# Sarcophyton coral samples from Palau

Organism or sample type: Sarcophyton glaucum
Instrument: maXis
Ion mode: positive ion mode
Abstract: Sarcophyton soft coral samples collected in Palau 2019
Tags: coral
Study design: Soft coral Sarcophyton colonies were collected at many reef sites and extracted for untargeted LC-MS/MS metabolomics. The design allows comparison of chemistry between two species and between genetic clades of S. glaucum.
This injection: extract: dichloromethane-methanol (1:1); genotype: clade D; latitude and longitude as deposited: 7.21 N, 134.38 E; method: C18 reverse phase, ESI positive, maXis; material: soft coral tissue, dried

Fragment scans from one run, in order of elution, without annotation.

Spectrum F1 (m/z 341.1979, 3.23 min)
weak [0-8%]: 93.036, 95.017, 107.053, 109.033, 109.072, 117.039, 121.069, 131.059, 133.071, 143.060, 145.073, 147.092, 157.073, 161.070, 175.087, 177.139, 185.111, 211.127, 227.056, 339.183
medium [8-33%]: 105.038
strong [33-100%]: 341.198

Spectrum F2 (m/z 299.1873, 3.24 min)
strong [33-100%]: 105.038, 107.054, 119.056, 131.057, 133.073, 143.059, 145.075, 157.076, 159.091, 161.071, 169.077, 171.093, 173.073, 175.088, 183.094, 197.111, 209.112, 211.128, 215.123, 223.129, 239.162, 263.164

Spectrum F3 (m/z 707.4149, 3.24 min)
weak [0-8%]: 355.179, 359.201, 371.173, 375.202
medium [8-33%]: 358.197, 374.192
strong [33-100%]: 357.194, 373.189

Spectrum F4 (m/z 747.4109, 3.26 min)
weak [0-8%]: 354.166, 355.177, 359.204, 414.189, 415.201, 417.216
medium [8-33%]: 353.162, 358.197, 413.186
strong [33-100%]: 357.194

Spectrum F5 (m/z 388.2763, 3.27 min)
medium [8-33%]: 95.015, 107.054, 119.055, 131.057, 133.071, 145.073, 149.072, 157.077, 163.050, 175.089, 183.096, 195.097, 197.112, 299.113, 313.131, 313.161, 373.190, 386.205, 388.280
strong [33-100%]: 58.026, 93.036, 356.248

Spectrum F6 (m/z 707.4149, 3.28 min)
weak [0-8%]: 359.201, 371.174, 375.198
medium [8-33%]: 358.197, 374.193
strong [33-100%]: 357.194, 373.189

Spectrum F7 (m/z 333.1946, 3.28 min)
strong [33-100%]: 93.036, 105.038, 107.053, 109.033, 119.055, 121.071, 131.057, 133.073, 135.052, 137.032, 143.059, 145.075, 147.090, 149.069, 157.076, 159.091, 161.071, 165.066, 169.077, 171.093, 173.109, 177.068

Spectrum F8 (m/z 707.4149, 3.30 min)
weak [0-8%]: 355.179, 359.201, 371.173, 375.200, 375.240
medium [8-33%]: 358.197, 374.193
strong [33-100%]: 357.194, 373.189

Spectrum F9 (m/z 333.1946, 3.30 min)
strong [33-100%]: 91.020, 93.036, 105.038, 107.054, 109.033, 119.055, 121.071, 131.057, 133.073, 135.052, 145.075, 147.090, 149.070, 157.076, 159.091, 161.071, 165.067, 171.093, 173.109, 175.089, 197.110, 199.128

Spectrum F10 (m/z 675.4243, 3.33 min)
weak [0-8%]: 355.178, 359.201
medium [8-33%]: 342.201, 358.197
strong [33-100%]: 341.198, 357.193

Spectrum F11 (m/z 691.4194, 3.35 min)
weak [0-8%]: 342.200, 355.178, 359.203, 374.192
medium [8-33%]: 341.198, 358.197, 373.189
strong [33-100%]: 357.193

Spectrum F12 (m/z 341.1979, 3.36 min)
weak [0-8%]: 93.036, 105.038, 107.055, 109.068, 117.040, 119.054, 131.056, 142.050, 143.060, 147.092, 149.069, 155.063, 159.094, 161.073, 171.093, 173.071, 185.111, 196.099, 207.045, 339.181
medium [8-33%]: 121.071
strong [33-100%]: 341.198

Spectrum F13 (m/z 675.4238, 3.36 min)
weak [0-8%]: 342.201, 343.175, 343.211, 356.180, 359.206, 373.188
medium [8-33%]: 355.178, 358.197
strong [33-100%]: 341.198, 357.193

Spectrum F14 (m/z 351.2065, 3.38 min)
strong [33-100%]: 93.036, 95.015, 105.037, 107.054, 109.033, 119.055, 121.035, 121.071, 123.051, 131.057, 133.073, 135.052, 143.058, 145.074, 147.054, 149.070, 157.075, 161.071, 163.087, 165.066, 171.093, 175.087

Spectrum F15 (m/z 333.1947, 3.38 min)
strong [33-100%]: 105.038, 107.054, 109.033, 119.055, 121.071, 131.056, 133.072, 135.051, 143.059, 145.075, 147.054, 147.091, 149.070, 157.076, 159.092, 161.071, 169.076, 171.093, 173.072, 175.088, 177.067, 183.094

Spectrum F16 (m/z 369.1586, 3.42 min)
weak [0-8%]: 93.035, 95.051, 105.038, 109.033, 119.055, 121.070, 123.052, 125.066, 131.057, 133.071, 135.052, 145.075, 147.091, 149.070, 151.051, 159.089, 161.070, 167.049, 177.067, 183.095
medium [8-33%]: 107.053
strong [33-100%]: 369.157

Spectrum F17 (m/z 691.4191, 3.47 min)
weak [0-8%]: 325.166, 340.187, 341.198, 343.213, 356.182, 360.212, 373.189
medium [8-33%]: 339.183, 358.197, 359.208
strong [33-100%]: 355.178, 357.194

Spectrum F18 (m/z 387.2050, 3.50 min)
weak [0-8%]: 93.036, 105.037, 109.033, 119.056, 133.072, 137.069, 143.059, 149.068, 163.087, 287.112, 299.112, 313.131, 341.170, 341.195, 354.173, 355.176, 357.153, 359.179, 371.182
medium [8-33%]: 353.162
strong [33-100%]: 385.189, 387.206

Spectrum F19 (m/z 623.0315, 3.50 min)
weak [0-8%]: 289.929, 331.942, 351.950, 353.945, 395.960, 457.977, 478.983
medium [8-33%]: 393.962, 413.969, 415.965, 455.983, 475.989, 477.985, 541.004, 558.015
strong [33-100%]: 540.004, 623.032

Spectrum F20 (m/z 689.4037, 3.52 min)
weak [0-8%]: 339.181, 359.207, 373.190
medium [8-33%]: 356.182, 358.197
strong [33-100%]: 355.178, 357.194

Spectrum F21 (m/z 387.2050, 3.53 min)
weak [0-8%]: 109.034, 131.058, 133.072, 135.051, 145.073, 164.995, 171.092, 173.073, 173.108, 177.067, 271.155, 299.113, 299.146, 301.129, 315.148, 329.161, 341.170, 353.162, 355.175, 371.174
strong [33-100%]: 385.190, 387.206

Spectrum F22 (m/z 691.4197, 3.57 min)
weak [0-8%]: 341.199, 343.213, 345.229, 356.181, 359.205, 373.190
medium [8-33%]: 355.178, 358.197
strong [33-100%]: 357.194

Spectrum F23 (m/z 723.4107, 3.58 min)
weak [0-8%]: 297.170, 339.183, 357.192, 371.173, 375.200, 387.205, 389.186, 391.202
medium [8-33%]: 356.182, 374.193
strong [33-100%]: 355.178, 373.190

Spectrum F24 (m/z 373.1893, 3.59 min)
weak [0-8%]: 203.084, 297.168, 357.184, 371.171
medium [8-33%]: 356.181, 373.190
strong [33-100%]: 355.178

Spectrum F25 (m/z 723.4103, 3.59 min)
weak [0-8%]: 297.169, 339.183, 358.197, 371.173, 375.199, 388.209, 389.185, 391.200, 401.223
medium [8-33%]: 356.182, 357.193, 374.193, 387.206
strong [33-100%]: 355.178, 373.190

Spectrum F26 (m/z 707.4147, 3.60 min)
weak [0-8%]: 359.206, 371.173, 374.193, 375.203
medium [8-33%]: 356.182, 358.198
strong [33-100%]: 355.178, 357.194, 373.189

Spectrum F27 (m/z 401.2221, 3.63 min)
weak [0-8%]: 79.017, 86.063, 91.020, 105.037, 109.035, 131.057, 133.072, 143.058, 147.052, 147.089, 287.113, 339.181, 341.163, 343.216, 357.157, 357.196, 369.158, 371.173
medium [8-33%]: 341.197, 342.202, 399.211
strong [33-100%]: 401.222

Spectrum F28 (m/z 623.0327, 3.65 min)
weak [0-8%]: 289.929, 351.950, 457.978
medium [8-33%]: 331.942, 393.961, 413.970, 415.966, 455.983, 475.989, 477.984, 541.005, 558.015
strong [33-100%]: 540.004, 623.031

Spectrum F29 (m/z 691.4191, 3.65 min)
weak [0-8%]: 360.212, 373.189
medium [8-33%]: 355.178, 356.181, 358.197, 359.208
strong [33-100%]: 357.194

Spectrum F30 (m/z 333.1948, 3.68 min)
strong [33-100%]: 91.020, 93.036, 105.038, 107.053, 109.034, 119.056, 121.071, 131.057, 133.073, 135.052, 143.058, 145.074, 147.090, 149.070, 157.075, 159.092, 161.070, 169.077, 171.094, 173.072, 175.088, 177.068

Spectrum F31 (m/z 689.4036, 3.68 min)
weak [0-8%]: 359.207
medium [8-33%]: 356.181, 358.197
strong [33-100%]: 355.178, 357.194

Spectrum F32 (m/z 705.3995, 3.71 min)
weak [0-8%]: 131.018, 174.042, 283.152, 297.169, 325.166, 326.173, 354.170, 357.192, 371.174, 375.199
medium [8-33%]: 356.182, 374.193
strong [33-100%]: 355.178, 373.189

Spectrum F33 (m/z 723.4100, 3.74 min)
weak [0-8%]: 131.018, 174.042, 283.153, 297.169, 325.166, 326.174, 354.171, 357.191, 371.174, 375.198
medium [8-33%]: 356.183, 374.193
strong [33-100%]: 355.178, 373.190

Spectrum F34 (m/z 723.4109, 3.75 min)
weak [0-8%]: 174.041, 283.152, 297.168, 326.172, 354.170, 358.195, 359.209, 372.178, 375.202, 375.237, 388.207, 389.185, 391.204, 391.236
medium [8-33%]: 356.182, 357.194, 371.173, 374.193, 387.205, 393.172
strong [33-100%]: 355.178, 373.189

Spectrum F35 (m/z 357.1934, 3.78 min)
weak [0-8%]: 81.032, 91.021, 105.037, 107.054, 131.058, 133.073, 135.052, 145.073, 157.075, 159.091, 163.088, 175.087, 299.188, 311.149, 339.180
medium [8-33%]: 95.015, 119.056, 143.059, 149.070, 161.070
strong [33-100%]: 355.178, 357.193

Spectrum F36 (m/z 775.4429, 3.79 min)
weak [0-8%]: 341.189, 403.201
medium [8-33%]: 340.185, 400.209
strong [33-100%]: 339.182, 399.206

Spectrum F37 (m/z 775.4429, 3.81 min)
weak [0-8%]: 341.190, 401.215, 403.202
medium [8-33%]: 340.185, 400.210
strong [33-100%]: 339.182, 399.206

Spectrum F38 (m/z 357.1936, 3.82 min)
weak [0-8%]: 93.036, 105.038, 107.055, 109.070, 119.055, 121.070, 133.072, 143.058, 145.074, 147.090, 149.068, 159.092, 171.094, 173.108, 175.090, 201.106, 245.100, 311.146, 339.176
medium [8-33%]: 161.071
strong [33-100%]: 355.179, 357.193

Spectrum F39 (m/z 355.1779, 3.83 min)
weak [0-8%]: 81.034, 91.020, 105.038, 107.054, 119.056, 121.071, 131.057, 133.072, 145.074, 157.076, 159.091, 161.070, 169.075, 171.094, 175.090, 177.069, 181.064, 231.120, 257.102, 285.132, 345.169
strong [33-100%]: 355.178

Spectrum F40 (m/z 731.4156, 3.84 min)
weak [0-8%]: 355.178, 401.214
medium [8-33%]: 340.186, 400.210
strong [33-100%]: 339.182, 399.206

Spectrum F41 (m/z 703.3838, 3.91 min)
weak [0-8%]: 124.991, 202.039, 257.063, 286.171, 311.150, 339.146, 342.200, 353.163, 357.192, 369.192, 372.177, 375.200
medium [8-33%]: 285.169, 341.198, 354.170, 356.181, 371.174, 374.193, 388.209
strong [33-100%]: 355.178, 373.190, 387.206

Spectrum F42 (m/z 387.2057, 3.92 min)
weak [0-8%]: 327.181
medium [8-33%]: 124.991, 286.172
strong [33-100%]: 285.168, 387.206

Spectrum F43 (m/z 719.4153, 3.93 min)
weak [0-8%]: 124.991, 286.172, 359.209, 389.212, 399.206
medium [8-33%]: 285.168, 355.179, 357.194, 388.210
strong [33-100%]: 387.206

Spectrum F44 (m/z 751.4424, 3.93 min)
weak [0-8%]: 286.172, 355.177, 373.189, 385.188, 389.211, 399.206, 417.217
medium [8-33%]: 285.169, 388.209
strong [33-100%]: 387.206

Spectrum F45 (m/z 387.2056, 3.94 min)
weak [0-8%]: 125.994, 169.078, 287.174, 327.180, 355.178, 356.180, 385.191
medium [8-33%]: 124.992, 286.173
strong [33-100%]: 285.168, 387.206

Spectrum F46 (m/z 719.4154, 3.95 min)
weak [0-8%]: 286.171, 340.186, 341.197, 353.163, 356.180, 358.198, 371.171, 373.189, 389.216, 400.209, 403.201
medium [8-33%]: 285.168, 339.182, 355.178, 357.193, 359.210, 385.191, 388.209, 389.185, 399.206, 401.221
strong [33-100%]: 387.206

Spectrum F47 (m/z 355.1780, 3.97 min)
weak [0-8%]: 93.037, 95.052, 107.054, 119.053, 131.056, 133.073, 135.053, 141.042, 143.059, 145.074, 147.054, 149.070, 157.077, 161.070, 165.070, 169.078, 183.098, 189.068, 272.124, 287.147, 353.161
strong [33-100%]: 355.177

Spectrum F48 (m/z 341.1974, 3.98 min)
weak [0-8%]: 81.035, 91.020, 93.036, 105.037, 119.057, 121.071, 132.063, 133.074, 143.060, 147.053, 147.094, 149.071, 156.065, 157.074, 159.089, 173.072, 173.109, 177.139, 187.123, 285.207
strong [33-100%]: 339.182, 341.199

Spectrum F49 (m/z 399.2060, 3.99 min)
weak [0-8%]: 91.020, 93.037, 95.015, 119.057, 121.069, 135.052, 149.070, 157.075, 161.073, 163.086, 165.066, 342.202
medium [8-33%]: 145.074, 337.164, 340.186, 355.178, 356.183, 359.210, 397.195
strong [33-100%]: 339.183, 341.196, 399.206

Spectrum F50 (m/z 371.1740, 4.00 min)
medium [8-33%]: 105.039, 107.055, 119.055, 131.059, 133.075, 137.069, 149.069, 157.075, 161.072, 175.090, 187.014, 201.029, 202.040, 283.114, 325.165, 339.149, 354.169, 369.190
strong [33-100%]: 95.016, 353.162, 355.176, 371.175

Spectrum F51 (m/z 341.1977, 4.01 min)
weak [0-8%]: 91.020, 95.050, 109.033, 117.040, 133.073, 145.074, 149.067, 159.090, 161.070, 169.077, 171.094, 183.096, 185.075, 199.090, 209.117
medium [8-33%]: 107.054, 131.059, 155.058, 157.078, 173.108
strong [33-100%]: 339.182, 341.199

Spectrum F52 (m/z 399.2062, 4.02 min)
weak [0-8%]: 93.037, 95.015, 105.037, 109.033, 119.055, 133.074, 161.071, 341.191
medium [8-33%]: 340.185, 399.206
strong [33-100%]: 339.182

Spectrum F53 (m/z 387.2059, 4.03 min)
weak [0-8%]: 81.035, 93.036, 107.056, 109.033, 119.056, 121.070, 131.056, 133.072, 145.073, 147.091, 161.073, 287.113, 299.112, 341.174, 355.177, 356.209, 369.197, 385.189
medium [8-33%]: 124.992, 286.170
strong [33-100%]: 285.169, 387.206

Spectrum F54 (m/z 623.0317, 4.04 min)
weak [0-8%]: 289.929, 331.940, 351.951, 353.944, 457.980, 478.979
medium [8-33%]: 393.963, 413.969, 415.963, 455.983, 475.987, 477.985, 541.006, 558.014
strong [33-100%]: 540.004, 623.032

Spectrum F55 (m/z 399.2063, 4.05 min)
weak [0-8%]: 93.036, 95.016, 107.054, 109.033, 119.056, 133.072, 135.052, 161.071, 341.190
medium [8-33%]: 340.186, 399.205
strong [33-100%]: 339.182

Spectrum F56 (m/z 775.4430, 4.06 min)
weak [0-8%]: 341.190, 398.233, 401.213
medium [8-33%]: 340.185, 400.210
strong [33-100%]: 339.182, 399.206

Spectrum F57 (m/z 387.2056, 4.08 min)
weak [0-8%]: 299.115, 327.181
medium [8-33%]: 124.991, 286.172
strong [33-100%]: 285.168, 387.206

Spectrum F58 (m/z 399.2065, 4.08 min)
weak [0-8%]: 81.034, 95.015, 95.052, 105.039, 107.052, 109.032, 109.069, 123.050, 133.072, 135.052, 145.071, 149.068, 157.076, 159.090, 161.071, 173.110, 319.146, 341.192, 356.183, 397.190
medium [8-33%]: 340.185
strong [33-100%]: 339.183

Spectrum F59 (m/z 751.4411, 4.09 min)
weak [0-8%]: 286.172, 389.214
medium [8-33%]: 285.168, 388.209
strong [33-100%]: 387.206

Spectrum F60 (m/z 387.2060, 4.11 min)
weak [0-8%]: 119.055, 133.072, 161.071, 327.184, 385.192
medium [8-33%]: 124.991, 286.172
strong [33-100%]: 285.168, 387.206

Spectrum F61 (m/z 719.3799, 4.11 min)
weak [0-8%]: 188.023, 245.062, 285.169, 312.153, 329.161, 343.177, 399.208
medium [8-33%]: 202.039, 257.062, 339.146, 353.163, 355.176, 358.198, 369.195, 372.178, 373.188, 388.210
strong [33-100%]: 311.150, 354.170, 357.194, 371.174, 387.206

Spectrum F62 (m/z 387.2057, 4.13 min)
weak [0-8%]: 107.054, 286.173, 327.182, 385.191
medium [8-33%]: 124.991
strong [33-100%]: 285.168, 387.206

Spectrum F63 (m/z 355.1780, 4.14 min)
weak [0-8%]: 105.039, 119.054, 121.071, 131.055, 133.072, 143.057, 145.076, 147.092, 149.070, 159.092, 161.073, 169.077, 175.090, 177.069, 327.150, 327.184, 328.154, 337.166, 345.165, 346.169, 353.166
strong [33-100%]: 355.178
